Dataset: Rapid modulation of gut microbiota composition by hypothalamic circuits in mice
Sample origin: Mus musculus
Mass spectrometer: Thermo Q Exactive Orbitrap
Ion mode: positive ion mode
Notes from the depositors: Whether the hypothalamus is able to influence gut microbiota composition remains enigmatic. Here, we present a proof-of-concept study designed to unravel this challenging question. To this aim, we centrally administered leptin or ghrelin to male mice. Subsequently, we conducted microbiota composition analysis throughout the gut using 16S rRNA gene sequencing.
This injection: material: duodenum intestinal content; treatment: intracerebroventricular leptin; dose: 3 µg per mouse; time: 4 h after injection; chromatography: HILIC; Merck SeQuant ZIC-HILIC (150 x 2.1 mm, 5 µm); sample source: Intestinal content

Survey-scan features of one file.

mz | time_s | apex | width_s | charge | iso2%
67.042 | 6 | 2.7e5 | 12 | - | -
225.959 | 6 | 1.0e5 | 42 | - | -
83.057 | 9 | 3.1e5 | 13 | - | -
95.063 | 9 | 4.5e4 | 26 | - | -
95.058 | 16 | 6.0e4 | 23 | - | -
251.910 | 16 | 2.8e4 | 42 | - | -
269.107 | 16 | 2.8e4 | 33 | - | -
90.055 | 19 | 1.4e6 | 29 | - | -
146.980 | 19 | 1.4e6 | 16 | - | -
151.061 | 19 | 1.2e6 | 36 | - | -
116.071 | 19 | 1.2e6 | 36 | - | -
105.042 | 19 | 9.0e5 | 13 | - | -
72.081 | 19 | 4.5e5 | 42 | - | -
227.956 | 19 | 6.5e4 | 42 | - | -
192.944 | 19 | 3.5e4 | 26 | - | -
768.553 | 19 | 3.3e4 | 45 | 1 | -
147.952 | 19 | 3.0e4 | 36 | - | -
169.097 | 19 | 2.9e4 | 48 | - | -
84.081 | 23 | 1.3e6 | 26 | - | -
74.096 | 23 | 9.7e5 | 26 | - | -
108.068 | 23 | 6.2e5 | 239 | - | -
122.096 | 23 | 3.7e5 | 39 | - | -
87.055 | 23 | 3.1e4 | 49 | - | -
60.045 | 26 | 3.7e5 | 26 | - | -
60.081 | 26 | 1.8e5 | 45 | 1 | -
95.057 | 26 | 5.0e4 | 51 | - | -
103.011 | 26 | 3.5e4 | 36 | - | -
208.918 | 26 | 3.4e4 | 33 | - | -
88.076 | 29 | 4.9e5 | 26 | - | -
299.182 | 29 | 4.7e4 | 38 | - | -
105.042 | 32 | 9.3e5 | 23 | - | -
81.043 | 32 | 1.3e5 | 42 | - | -
81.065 | 32 | 4.4e4 | 36 | - | -
81.025 | 39 | 4.7e4 | 73 | - | -
146.980 | 45 | 1.3e6 | 19 | - | -
83.080 | 45 | 1.7e5 | 42 | - | -
96.057 | 45 | 5.9e4 | 43 | - | -
306.279 | 45 | 3.3e4 | 49 | - | -
244.191 | 55 | 1.5e6 | 13 | - | -
372.310 | 55 | 4.6e5 | 10 | - | -
872.768 | 55 | 2.9e5 | 17 | - | -
896.769 | 55 | 2.3e5 | 17 | - | -
354.336 | 55 | 1.1e5 | 66 | - | -
377.323 | 55 | 5.3e4 | 62 | - | -
171.149 | 58 | 6.9e5 | 17 | 1 | -
168.102 | 58 | 6.8e5 | 10 | - | -
102.091 | 58 | 6.1e5 | 170 | - | -
324.289 | 58 | 5.8e5 | 14 | - | -
139.112 | 58 | 5.3e5 | 10 | - | -
210.112 | 58 | 4.5e5 | 20 | - | -
179.064 | 58 | 4.2e5 | 17 | - | -
83.064 | 58 | 3.1e5 | 23 | - | -
335.221 | 58 | 3.1e5 | 17 | - | -
180.102 | 58 | 2.7e5 | 14 | - | -
251.185 | 58 | 2.7e5 | 17 | - | -
212.128 | 58 | 2.6e5 | 14 | - | -
237.148 | 58 | 1.9e5 | 17 | - | -
386.253 | 58 | 1.8e5 | 20 | - | -
224.128 | 58 | 1.7e5 | 27 | - | -
389.254 | 58 | 1.5e5 | 14 | - | -
408.310 | 58 | 1.5e5 | 14 | - | -
223.169 | 58 | 1.5e5 | 10 | - | -
83.050 | 58 | 8.7e4 | 20 | - | -
102.055 | 58 | 8.0e4 | 59 | - | -
175.132 | 58 | 7.6e4 | 30 | - | -
84.057 | 62 | 1.0e6 | 14 | 1 | -
60.045 | 62 | 9.9e5 | 14 | - | -
256.175 | 62 | 6.8e5 | 27 | - | -
342.238 | 62 | 6.1e5 | 10 | - | -
300.201 | 62 | 5.1e5 | 17 | - | -
344.227 | 62 | 3.7e5 | 24 | 1 | -
372.248 | 62 | 3.6e5 | 10 | - | -
110.020 | 62 | 3.6e5 | 14 | - | -
388.253 | 62 | 3.0e5 | 24 | - | -
130.050 | 62 | 2.7e5 | 14 | - | -
282.118 | 62 | 2.4e5 | 17 | - | -
520.330 | 62 | 2.3e5 | 14 | - | -
432.282 | 62 | 2.2e5 | 17 | 1 | -
391.285 | 62 | 2.2e5 | 20 | - | -
480.278 | 62 | 2.2e5 | 14 | - | -
291.170 | 62 | 2.1e5 | 10 | - | -
115.087 | 62 | 1.4e5 | 20 | - | -
563.265 | 62 | 1.1e5 | 10 | - | -
874.782 | 62 | 9.7e4 | 17 | - | -
173.092 | 62 | 8.5e4 | 33 | - | -
144.066 | 62 | 7.5e4 | 20 | - | -
150.077 | 62 | 7.3e4 | 46 | - | -
564.358 | 62 | 5.7e4 | 53 | - | -
136.076 | 62 | 4.0e4 | 63 | - | -
501.307 | 65 | 1.6e6 | 14 | - | -
210.149 | 65 | 7.8e5 | 20 | 1 | -
314.207 | 65 | 2.2e5 | 14 | - | -
399.260 | 65 | 1.9e5 | 14 | - | -
385.244 | 65 | 1.9e5 | 14 | - | -
413.275 | 65 | 1.8e5 | 10 | - | -
208.133 | 65 | 1.7e5 | 24 | - | -
453.307 | 65 | 1.6e5 | 10 | - | -
181.133 | 65 | 1.4e5 | 14 | - | -
439.291 | 65 | 1.1e5 | 10 | - | -
281.133 | 65 | 6.2e4 | 14 | - | -
282.279 | 65 | 4.4e4 | 24 | - | -
201.123 | 69 | 7.7e5 | 17 | - | -
215.139 | 69 | 5.7e5 | 13 | - | -
136.112 | 69 | 1.7e5 | 20 | - | -
222.149 | 69 | 5.9e4 | 30 | - | -
300.192 | 69 | 5.8e4 | 14 | - | -
144.982 | 72 | 1.5e6 | 49 | 1 | -
151.096 | 72 | 4.5e5 | 33 | 1 | -
168.123 | 72 | 3.4e5 | 36 | - | -
114.091 | 72 | 3.1e5 | 23 | - | -
217.118 | 72 | 1.9e5 | 17 | - | -
144.102 | 72 | 1.8e5 | 30 | - | -
393.151 | 72 | 1.1e5 | 17 | - | -
128.070 | 72 | 1.1e5 | 33 | - | -
150.091 | 72 | 9.1e4 | 17 | - | -
192.105 | 72 | 5.2e4 | 13 | - | -
227.175 | 72 | 4.8e4 | 17 | - | -
533.325 | 75 | 1.4e6 | 17 | - | -
593.333 | 75 | 1.3e6 | 13 | - | -
116.071 | 75 | 1.2e6 | 26 | 1 | -
88.039 | 75 | 9.8e5 | 23 | 1 | -
86.060 | 75 | 6.2e5 | 20 | - | -
88.076 | 75 | 4.0e5 | 118 | - | -
373.258 | 75 | 3.0e5 | 13 | - | -
390.284 | 75 | 2.7e5 | 13 | - | -
174.128 | 75 | 2.6e5 | 20 | - | -
60.081 | 75 | 2.3e5 | 26 | - | -
123.085 | 75 | 2.2e5 | 17 | 1 | -
355.247 | 75 | 2.0e5 | 20 | - | -
170.117 | 75 | 1.7e5 | 46 | - | -
62.060 | 75 | 1.4e5 | 26 | - | -
138.091 | 75 | 1.4e5 | 72 | - | -
369.227 | 75 | 1.3e5 | 17 | - | -
111.092 | 75 | 1.0e5 | 17 | - | -
351.216 | 75 | 1.0e5 | 20 | - | -
226.165 | 75 | 9.8e4 | 43 | - | -
294.227 | 75 | 9.3e4 | 131 | - | -
100.112 | 75 | 9.1e4 | 33 | - | -
108.081 | 75 | 7.8e4 | 20 | - | -
106.052 | 75 | 5.9e4 | 20 | - | -
156.102 | 75 | 5.7e4 | 23 | - | -
159.124 | 75 | 4.7e4 | 20 | - | -
76.076 | 75 | 4.5e4 | 20 | - | -
166.123 | 75 | 4.0e4 | 20 | - | -
147.984 | 75 | 3.8e4 | 20 | - | -
306.279 | 75 | 3.5e4 | 20 | - | -
123.050 | 79 | 6.1e5 | 13 | - | -
371.242 | 79 | 3.7e5 | 13 | - | -
339.252 | 79 | 3.7e5 | 16 | - | -
353.232 | 79 | 3.4e5 | 13 | - | -
357.263 | 79 | 3.1e5 | 13 | - | -
180.102 | 79 | 3.0e5 | 13 | - | -
158.096 | 79 | 2.7e5 | 13 | - | -
228.159 | 79 | 2.4e5 | 20 | - | -
516.299 | 79 | 2.3e5 | 17 | - | -
123.018 | 79 | 2.2e5 | 13 | - | -
305.186 | 79 | 2.1e5 | 13 | - | -
404.264 | 79 | 2.1e5 | 17 | - | -
389.253 | 79 | 1.9e5 | 13 | - | -
375.273 | 79 | 1.8e5 | 13 | - | -
303.169 | 79 | 1.4e5 | 23 | - | -
321.242 | 79 | 1.2e5 | 13 | - | -
154.086 | 79 | 1.1e5 | 23 | - | -
214.143 | 79 | 1.1e5 | 20 | - | -
112.087 | 79 | 1.0e5 | 17 | - | -
98.071 | 79 | 7.4e4 | 17 | - | -
88.112 | 79 | 5.9e4 | 20 | - | -
137.071 | 79 | 4.5e4 | 20 | - | -
97.076 | 79 | 4.3e4 | 39 | - | -
109.072 | 79 | 3.5e4 | 20 | - | -
242.138 | 82 | 1.4e6 | 13 | - | -
256.154 | 82 | 4.9e5 | 16 | - | -
244.154 | 82 | 4.1e5 | 26 | - | -
64.016 | 82 | 3.5e5 | 23 | - | -
144.081 | 82 | 3.3e5 | 13 | - | -
268.154 | 82 | 2.6e5 | 13 | - | -
230.138 | 82 | 2.4e5 | 20 | - | -
129.066 | 82 | 2.1e5 | 20 | - | -
79.990 | 82 | 2.0e5 | 20 | - | -
107.060 | 82 | 4.4e4 | 20 | - | -
139.086 | 82 | 4.2e4 | 20 | - | -
140.107 | 85 | 1.4e6 | 16 | 1 | -
212.149 | 85 | 1.1e6 | 16 | - | -
563.265 | 85 | 5.3e5 | 20 | - | -
105.042 | 85 | 2.9e5 | 16 | - | -
186.112 | 85 | 2.3e5 | 10 | - | -
321.147 | 88 | 1.6e6 | 13 | - | -
256.175 | 88 | 1.4e6 | 16 | - | -
318.148 | 88 | 1.3e6 | 10 | - | -
424.305 | 88 | 1.1e6 | 13 | 1 | -
245.149 | 88 | 1.1e6 | 13 | - | -
239.149 | 88 | 1.0e6 | 16 | - | -
356.254 | 88 | 8.4e5 | 13 | - | -
376.189 | 88 | 7.5e5 | 10 | - | -
270.170 | 88 | 7.2e5 | 23 | - | -
360.194 | 88 | 7.1e5 | 13 | - | -
273.180 | 88 | 3.9e5 | 13 | - | -
146.081 | 88 | 3.9e5 | 13 | - | -
160.097 | 88 | 3.7e5 | 16 | - | -
297.144 | 88 | 3.2e5 | 16 | - | -
